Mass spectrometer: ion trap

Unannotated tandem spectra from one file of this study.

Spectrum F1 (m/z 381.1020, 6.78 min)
{"Mz": [153.017,154.021,179.035,209.058,213.054,229.085,237.055,255.065,256.067,297.077],
 "rel_int": [100,8,28,11,18,19,34,49,11,4]}
